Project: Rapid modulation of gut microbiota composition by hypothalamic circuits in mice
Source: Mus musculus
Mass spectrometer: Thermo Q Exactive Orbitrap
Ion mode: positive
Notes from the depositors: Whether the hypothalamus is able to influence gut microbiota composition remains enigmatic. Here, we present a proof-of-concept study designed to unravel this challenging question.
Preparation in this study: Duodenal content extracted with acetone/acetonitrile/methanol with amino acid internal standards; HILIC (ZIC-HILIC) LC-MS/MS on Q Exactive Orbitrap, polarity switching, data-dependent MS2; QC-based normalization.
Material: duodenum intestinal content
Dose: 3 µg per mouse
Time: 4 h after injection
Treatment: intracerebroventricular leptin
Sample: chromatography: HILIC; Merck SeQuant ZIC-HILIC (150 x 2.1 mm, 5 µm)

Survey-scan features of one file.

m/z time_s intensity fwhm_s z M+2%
183.0845 751 4.7e4 55 - -
191.1026 751 4.4e4 55 - -
348.3105 751 4.3e4 68 - -
214.2529 751 3.9e4 55 - -
113.0710 755 3.1e5 32 - -
401.2866 755 3.0e5 16 - -
333.1402 755 2.5e5 13 - -
204.0867 755 2.0e5 16 - -
640.4391 755 2.0e5 13 - -
84.0444 755 1.3e5 250 - -
98.0601 755 1.3e5 81 - -
569.3259 755 1.2e5 13 - -
100.1121 755 1.0e5 71 - -
135.0916 755 7.9e4 77 - -
199.1804 755 6.8e4 42 - -
78.0460 755 6.7e4 64 - -
97.0397 755 6.5e4 93 - -
759.5712 755 5.5e4 84 - -
152.1071 755 5.4e4 167 - -
174.1277 755 4.8e4 42 - -
425.3371 755 4.5e4 68 - -
441.3400 755 4.4e4 64 - -
373.3138 755 3.4e4 35 - -
123.0553 758 1.4e6 29 - -
108.0682 758 5.2e5 74 - -
152.0221 758 9.5e4 39 - -
114.0741 758 8.4e4 48 - -
84.0664 758 7.2e4 106 - -
129.1023 761 4.0e5 19 - -
260.0270 761 3.1e5 13 - -
498.3398 761 2.8e5 16 - -
110.0581 761 1.2e5 77 - -
249.6734 761 1.2e5 19 - -
782.5688 761 8.6e4 51 - -
140.0706 761 6.7e4 87 - -
154.0862 761 6.3e4 84 - -
83.0492 761 4.5e4 45 - -
164.1071 761 3.7e4 35 - -
217.1048 761 2.9e4 42 - -
248.1239 764 3.4e5 10 - -
227.1445 764 2.9e5 13 - -
179.1036 764 1.9e5 26 - -
139.0865 764 1.5e5 190 - -
81.0472 764 1.3e5 48 - -
146.0923 764 1.2e5 32 - -
602.2713 764 6.4e4 26 - -
158.0965 764 6.1e4 90 - -
98.9841 764 6.1e4 13 - -
124.0870 764 5.7e4 61 - -
256.1752 764 5.2e4 74 - -
300.2895 764 5.0e4 64 - -
149.0711 764 4.6e4 45 - -
174.1125 764 3.8e4 42 - -
234.1084 768 4.5e5 16 - -
268.0943 768 3.3e5 13 - -
93.0651 768 4.1e4 35 - -
314.1232 771 1.7e6 13 - -
276.1189 771 4.1e5 10 - -
113.1074 771 2.1e5 19 - -
278.1344 771 9.1e4 19 - -
133.0738 771 5.9e4 48 - -
121.0648 774 1.7e6 16 - -
148.0969 774 2.8e5 19 - -
191.0663 774 9.9e4 13 - -
179.1179 774 9.0e4 32 - -
150.0774 774 8.7e4 32 - -
114.0347 774 8.6e4 42 - -
139.0503 774 7.5e4 84 - -
344.2275 774 7.2e4 100 - -
73.0761 774 6.2e4 26 - -
95.0562 774 4.6e4 48 - -
89.0791 774 4.5e4 52 - -
154.0974 774 4.5e4 87 - -
157.1086 774 4.2e4 29 - -
271.0745 774 4.1e4 29 - -
172.0968 774 3.9e4 16 - -
396.3106 774 3.6e4 29 - -
156.0656 774 3.6e4 36 - -
148.0798 774 3.6e4 23 - -
188.1282 774 3.2e4 13 - -
145.1084 774 3.1e4 39 - -
177.0871 777 5.0e5 13 - -
83.0652 777 8.8e4 36 - -
218.1135 780 4.7e5 13 - -
207.0976 780 4.0e5 23 - -
242.1151 780 2.1e5 13 - -
358.2081 780 1.9e5 16 - -
350.7337 780 1.2e5 13 - -
252.1440 780 9.8e4 19 - -
520.4469 780 7.2e4 19 - -
133.0608 784 9.1e5 13 - -
439.2664 784 3.0e5 16 - -
83.0691 784 4.5e4 35 - -
169.0971 787 1.1e6 32 1 -
152.0706 787 2.5e5 35 - -
235.0923 787 1.6e5 13 - -
415.1929 787 1.1e5 23 - -
240.9248 787 8.3e4 29 - -
414.1981 787 6.4e4 16 - -
319.1607 787 6.0e4 29 - -
